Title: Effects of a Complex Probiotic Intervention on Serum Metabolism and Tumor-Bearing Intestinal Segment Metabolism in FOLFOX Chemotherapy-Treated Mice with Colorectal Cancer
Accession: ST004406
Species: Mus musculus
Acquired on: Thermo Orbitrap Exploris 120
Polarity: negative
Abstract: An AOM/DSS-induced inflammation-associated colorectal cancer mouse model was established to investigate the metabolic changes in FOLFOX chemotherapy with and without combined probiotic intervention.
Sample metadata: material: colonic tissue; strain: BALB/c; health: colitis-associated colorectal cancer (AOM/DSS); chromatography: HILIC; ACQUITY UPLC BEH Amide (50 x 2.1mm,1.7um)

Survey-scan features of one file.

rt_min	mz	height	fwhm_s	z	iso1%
1.12	306.057	8.4e6	4	1	11
1.13	279.037	1.1e8	4	1	10
1.13	243.061	2.2e7	4	1	10
1.14	173.008	6.2e6	8	1	6
1.23	281.052	1.5e6	5	-	-
1.24	213.016	5.9e6	5	1	8
1.24	142.998	5.1e6	6	1	6
1.24	136.028	2.2e6	5	-	-
1.24	223.996	1.5e6	7	1	8
1.25	135.030	1.6e8	5	1	5
1.25	166.017	3.3e7	3	1	5
1.25	208.985	1.4e7	7	1	6
1.27	171.007	4.4e7	5	1	5
1.27	178.017	2.0e7	4	1	5
1.27	152.002	9.6e6	3	1	3
1.27	196.028	4.1e6	3	1	7
1.27	173.986	3.1e6	2	-	-
1.28	226.995	4.4e7	9	1	7
1.28	237.090	1.8e7	3	1	8
1.28	122.975	1.1e7	7	1	2
1.28	302.065	1.0e7	3	1	11
1.28	92.928	8.1e6	9	-	-
1.28	94.925	5.7e6	9	-	-
1.28	110.898	4.2e6	5	-	-
1.28	181.000	2.8e6	10	1	7
1.28	119.976	2.7e6	11	-	-
1.28	137.986	2.0e6	21	-	-
1.28	369.226	1.4e6	10	1	21
1.28	405.203	1.3e6	5	1	20
1.29	226.011	1.3e7	9	1	7
1.29	108.901	5.7e6	5	-	-
1.29	304.895	1.4e6	5	-	-
1.29	302.898	1.4e6	5	-	-
1.29	288.921	1.3e6	6	-	-
1.29	286.924	1.2e6	7	-	-
1.30	306.057	3.3e6	6	1	9
1.31	134.894	5.2e6	7	-	-
1.31	136.891	1.7e6	13	-	-
1.32	236.004	2.8e6	25	1	7
1.33	119.946	3.8e6	18	-	-
1.33	135.920	1.4e6	17	-	-
1.34	254.014	8.3e6	31	1	7
1.34	353.232	2.1e6	5	1	21
1.34	253.030	2.1e6	27	1	9
1.34	202.108	1.9e6	3	1	10
1.34	389.208	1.6e6	5	1	23
1.34	121.943	1.3e6	18	-	-
1.35	514.282	2.5e6	5	1	29
1.35	116.928	1.9e6	31	-	-
1.38	87.008	2.7e6	42	-	-
1.38	117.019	1.5e6	37	-	-
1.39	146.965	7.4e6	26	-	-
1.39	162.939	1.3e6	26	-	-
1.40	181.036	1.5e6	4	-	-
1.43	167.020	7.1e6	5	1	5
1.43	209.031	5.1e6	5	1	7
1.48	283.263	2.7e6	124	-	-
1.49	157.036	9.9e6	4	1	4
1.49	196.047	3.9e6	4	1	6
1.53	209.948	7.6e6	17	1	12
1.53	99.028	1.7e6	30	1	10
1.58	98.024	3.8e7	24	-	-
1.58	103.035	1.0e7	11	-	-
1.58	139.984	3.6e6	4	-	-
1.61	183.082	7.9e6	4	1	10
1.61	869.673	1.6e6	5	1	47
1.67	223.081	1.6e6	4	1	8
1.70	141.016	7.8e6	34	-	-
1.70	217.002	3.9e6	21	-	-
1.70	787.594	2.4e6	3	1	50
1.70	546.391	2.0e6	4	1	30
1.70	790.570	1.5e6	3	1	45
1.71	298.068	1.2e7	9	1	11
1.71	190.053	8.2e6	4	1	8
1.71	201.025	4.1e6	23	1	11
1.72	763.553	1.8e6	4	-	-
1.73	761.578	1.6e7	3	1	45
1.73	764.553	7.1e6	3	1	44
1.73	244.081	4.9e6	13	1	11
1.73	518.359	4.8e6	3	1	30
1.73	759.563	3.7e6	3	1	44
1.73	262.092	3.3e6	13	1	11
1.73	737.534	3.1e6	3	1	43
1.73	762.538	1.5e6	3	-	-
1.74	566.379	2.6e6	3	1	30
1.74	155.001	1.6e6	35	-	-
1.75	492.344	6.9e6	3	1	28
1.75	626.344	1.6e6	3	1	33
1.75	80.965	1.5e6	4	-	-
1.77	564.364	1.0e7	3	1	33
1.77	567.339	3.9e6	3	1	28
1.77	602.344	2.9e6	3	1	35
1.77	156.990	2.3e6	34	1	5
1.77	605.319	1.2e6	3	1	32
1.78	325.087	3.4e7	17	1	11
1.78	490.328	1.1e7	3	1	27
1.78	478.328	1.9e6	3	1	25
1.79	488.312	6.7e6	3	1	25
1.79	541.323	6.1e6	3	1	25
1.79	546.315	2.3e6	3	1	29
